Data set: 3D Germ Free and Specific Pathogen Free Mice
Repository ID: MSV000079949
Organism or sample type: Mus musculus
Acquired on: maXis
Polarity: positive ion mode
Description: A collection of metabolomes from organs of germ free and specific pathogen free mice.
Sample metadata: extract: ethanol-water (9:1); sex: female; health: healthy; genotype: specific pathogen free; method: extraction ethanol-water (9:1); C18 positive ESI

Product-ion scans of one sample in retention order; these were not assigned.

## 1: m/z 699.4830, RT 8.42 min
86.0969 51
125.0047 50
171.1068 48
184.0737 999
270.7745 55
283.0862 53
288.2805 49
343.2847 50
369.2063 657
370.2088 239
371.2083 120
373.2123 183
375.9091 62
571.4316 49

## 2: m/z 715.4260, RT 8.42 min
184.0711 318
185.1602 132
193.0267 111
280.8364 120
369.2043 999
369.2894 221
370.2081 255
377.2979 118
385.1741 189
385.2393 114
387.2747 116
391.1900 147
403.1964 122
498.2416 122

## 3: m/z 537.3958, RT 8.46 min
104.1127 27
124.9373 37
125.0684 41
197.0860 27
251.1326 29
341.2296 27
369.2122 66
372.2152 28
381.1969 34
501.5982 30
534.1374 31
535.3287 32
535.8800 36
537.3965 999

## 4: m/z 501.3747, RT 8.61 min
125.0037 81
125.0681 64
157.0793 73
168.1939 74
184.0731 71
188.1256 77
193.1150 69
203.1254 63
266.0295 60
301.2967 65
363.3018 61
461.2525 64
486.2411 63
501.3751 999

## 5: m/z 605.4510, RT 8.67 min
86.1190 25
184.0744 52
184.1013 27
213.1129 27
323.2892 27
325.1586 38
325.2116 999
325.2573 122
326.2148 302
336.3698 29
518.9335 26
537.3920 26
603.4000 66
603.4422 31

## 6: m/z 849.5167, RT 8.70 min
177.0922 109
182.0762 84
281.1333 157
337.1183 86
337.2824 89
353.1183 99
377.3061 112
408.4586 89
425.1579 90
497.2892 89
519.2606 999
520.2644 254
537.3953 259
808.9861 110

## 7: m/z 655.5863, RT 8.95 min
177.9188 108
219.0070 116
272.9581 92
306.9446 109
311.9310 138
337.2735 190
338.2700 163
339.2352 94
339.2867 999
339.3444 108
340.2879 274
340.3276 96
369.2978 101
617.1710 103

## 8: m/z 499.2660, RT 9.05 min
105.1093 135
118.0856 120
132.1003 121
142.9378 281
151.0151 100
151.0713 100
156.9629 162
184.0711 146
184.8896 106
203.0772 123
301.2103 113
388.3313 123
457.3245 102
499.2669 999

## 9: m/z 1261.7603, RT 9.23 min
72.0172 60
98.9816 68
126.0573 61
144.0656 67
186.0790 106
204.0869 230
205.0909 61
222.0946 65
245.2326 61
366.1390 999
367.1438 319
467.7438 62
515.2820 80
572.5272 80

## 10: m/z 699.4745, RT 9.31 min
117.0964 89
133.9322 70
159.9928 65
176.1358 70
184.0726 999
215.1464 90
274.1839 64
343.1302 72
389.2965 66
421.0890 67
493.3862 67
525.3340 69
658.1551 70
699.4700 109

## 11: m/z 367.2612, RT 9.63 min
81.0707 246
90.0536 302
95.0846 177
106.0838 171
121.1032 207
146.0323 177
163.0980 174
165.0765 164
215.1232 237
294.9066 210
311.1516 197
314.7702 174
324.3258 999
325.3334 174

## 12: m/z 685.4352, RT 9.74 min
101.0579 109
184.0732 156
227.1244 189
273.0497 127
293.7812 96
327.1665 109
328.8118 101
367.3304 109
384.2648 101
397.2177 158
415.2398 121
440.2082 114
483.3708 145
685.4333 999

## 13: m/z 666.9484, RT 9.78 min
87.0456 854
200.1190 898
203.1280 999
229.1397 543
242.2836 550
261.1712 666
287.1808 594
319.2089 680
367.3090 652
471.1624 470
551.3192 521
607.3911 941
609.3954 782
664.4605 840

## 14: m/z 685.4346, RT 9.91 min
87.0399 47
118.0941 29
127.0722 39
184.0725 88
206.1278 29
208.9141 29
234.1777 28
523.4799 37
547.8530 28
553.3383 29
584.8466 32
668.0633 27
683.5868 29
685.4348 999

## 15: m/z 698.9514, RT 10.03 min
87.0447 387
157.1213 306
171.0987 196
184.0770 465
186.1322 211
200.1197 295
203.1279 442
233.1689 211
320.2159 191
331.1544 196
365.2933 202
429.2446 194
631.4277 196
698.9486 999

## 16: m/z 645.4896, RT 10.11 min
89.0601 110
128.9548 86
163.1204 100
178.9882 100
190.9223 104
191.1146 108
213.2202 96
223.2093 88
231.0914 99
274.9575 100
304.2226 100
391.2628 88
589.1238 92
645.4936 999

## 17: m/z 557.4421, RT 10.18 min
87.0457 84
124.0809 93
128.0671 87
172.0751 116
218.0455 91
272.0911 87
357.4267 87
414.4742 86
436.3459 90
508.3693 94
515.3163 91
554.3644 88
555.4323 105
557.4364 999

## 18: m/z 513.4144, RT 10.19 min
190.9775 100
227.1201 97
228.9753 99
282.1887 102
309.8133 89
311.3267 94
334.8041 115
337.8080 129
363.8024 89
371.1645 89
381.8085 143
427.3489 100
435.7565 86
513.4109 999

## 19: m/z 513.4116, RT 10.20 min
111.8814 91
120.0031 128
121.0987 109
163.0345 96
184.1123 96
195.1149 86
199.7935 84
231.0828 93
256.2614 88
280.8633 87
334.8060 87
397.1918 87
431.3280 94
513.4116 999

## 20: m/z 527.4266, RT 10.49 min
104.1050 118
116.9931 125
133.0818 127
134.0380 144
208.9088 142
242.2840 125
265.0546 125
283.2769 153
311.1373 146
358.1524 187
361.1570 135
507.5494 142
525.2859 138
527.4292 999

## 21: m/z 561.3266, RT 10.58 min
184.8922 184
192.0279 173
242.8501 189
360.2389 170
388.2879 162
416.2357 184
457.2646 149
515.3184 189
558.4612 197
559.2826 154
559.3815 999
559.4562 189
559.5133 308
561.3184 794

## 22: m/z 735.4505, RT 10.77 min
119.0941 205
132.1113 255
164.9192 421
186.1265 251
203.0285 230
222.1114 213
226.9486 241
276.1548 220
282.2798 244
287.1500 209
326.0156 216
343.2136 213
569.3066 205
735.4461 999

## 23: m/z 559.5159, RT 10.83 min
124.0827 69
156.1411 55
278.1405 59
285.8110 69
375.1569 69
383.1614 57
421.2385 61
433.3311 58
457.3958 62
515.3112 130
522.4749 60
546.9550 61
557.4382 121
559.5128 999

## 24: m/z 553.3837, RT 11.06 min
89.0633 125
142.9317 149
191.9134 116
312.1603 122
313.1773 999
314.1768 226
314.2133 99
315.1821 135
335.1864 100
401.3383 97
550.6215 510
551.3521 206
551.6303 222
553.3785 542

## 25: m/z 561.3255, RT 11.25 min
247.0531 156
282.2823 161
308.0377 147
310.3050 149
374.1491 163
447.1112 161
493.0229 158
515.3057 241
523.4936 154
536.8447 154
559.3860 473
559.4324 279
559.5148 453
561.3262 999

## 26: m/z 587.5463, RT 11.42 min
103.8904 225
131.0267 282
148.9827 195
163.0804 188
217.0110 182
225.9358 205
242.9936 195
250.9311 182
255.1208 215
256.9083 225
261.0606 182
311.2957 195
585.5157 333
587.5471 999

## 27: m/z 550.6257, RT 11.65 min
133.0889 178
137.0579 127
141.0923 121
184.8840 146
198.9930 153
199.0884 123
207.0164 119
208.9975 119
254.9800 123
264.2719 151
301.0616 119
313.1807 123
482.2859 134
550.6233 999

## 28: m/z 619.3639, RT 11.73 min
140.9742 174
176.0615 171
197.0936 195
264.2701 182
274.0023 155
282.3307 153
292.9189 169
310.1206 177
344.2349 179
402.9240 155
481.2519 289
573.3648 177
602.5933 153
619.3619 999

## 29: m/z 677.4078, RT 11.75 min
216.9219 120
224.0095 118
226.9497 141
265.0226 112
291.2179 112
343.2668 120
399.1714 123
427.2796 139
476.2907 114
524.3555 121
561.3652 141
631.3929 133
675.4676 114
677.4150 999

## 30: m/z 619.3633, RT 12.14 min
82.9425 129
191.0347 110
208.8882 116
254.2794 169
262.2581 114
282.0797 134
282.3502 114
283.0855 112
315.1996 213
345.0503 116
483.5701 125
548.5604 116
617.4474 206
619.3692 999

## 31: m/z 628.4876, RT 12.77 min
87.0457 94
90.9783 86
188.0821 107
222.2010 86
397.1479 89
478.8530 79
493.2535 93
533.5760 84
552.3066 83
560.5002 999
561.5078 408
562.5006 228
563.5094 82
625.4340 90

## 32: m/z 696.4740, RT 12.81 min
89.0602 129
125.0949 114
227.2009 117
238.8954 119
262.9842 121
311.2915 117
353.1963 106
378.9832 116
393.1135 121
507.4821 132
560.4995 999
561.4996 352
561.5716 121
562.5244 203

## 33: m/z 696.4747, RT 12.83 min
96.9218 131
186.1246 149
200.1226 164
200.9530 145
226.9527 164
253.0041 125
273.0728 127
291.9783 184
345.2215 162
540.0524 147
560.5022 999
561.5024 336
693.4603 127
694.4075 127

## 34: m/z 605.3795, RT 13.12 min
139.0339 147
275.0500 147
278.1344 153
302.0182 164
439.1279 153
537.3944 999
538.1357 153
538.3970 317
538.4803 159
539.4056 303
603.4105 342
603.4847 141
603.5193 141
603.8732 181

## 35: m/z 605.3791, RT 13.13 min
129.9859 100
189.0722 118
242.2861 104
264.8432 105
321.2164 131
379.2953 104
430.9916 96
490.8925 126
495.2491 102
537.3906 999
537.4702 166
538.3863 165
539.3917 257
603.4047 285

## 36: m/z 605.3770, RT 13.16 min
87.0453 96
115.0271 85
152.0422 74
200.0285 86
209.1147 74
304.8285 72
335.2900 81
405.8889 79
493.2069 102
537.3889 999
538.3915 338
539.4012 225
603.4046 175
603.4432 122

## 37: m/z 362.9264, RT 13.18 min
90.9776 461
124.0877 143
133.0917 177
158.9660 999
161.0155 143
170.9615 97
211.2400 93
213.0060 133
268.3148 91
293.1276 129
305.2055 121
318.1652 107
361.1485 121
361.3049 149

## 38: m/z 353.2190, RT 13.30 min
70.0635 130
98.9022 141
98.9853 150
124.0871 292
125.0947 148
140.0365 137
148.0869 851
148.1173 215
149.0864 225
151.1128 148
174.2254 166
184.0736 296
230.1385 999
264.2666 207
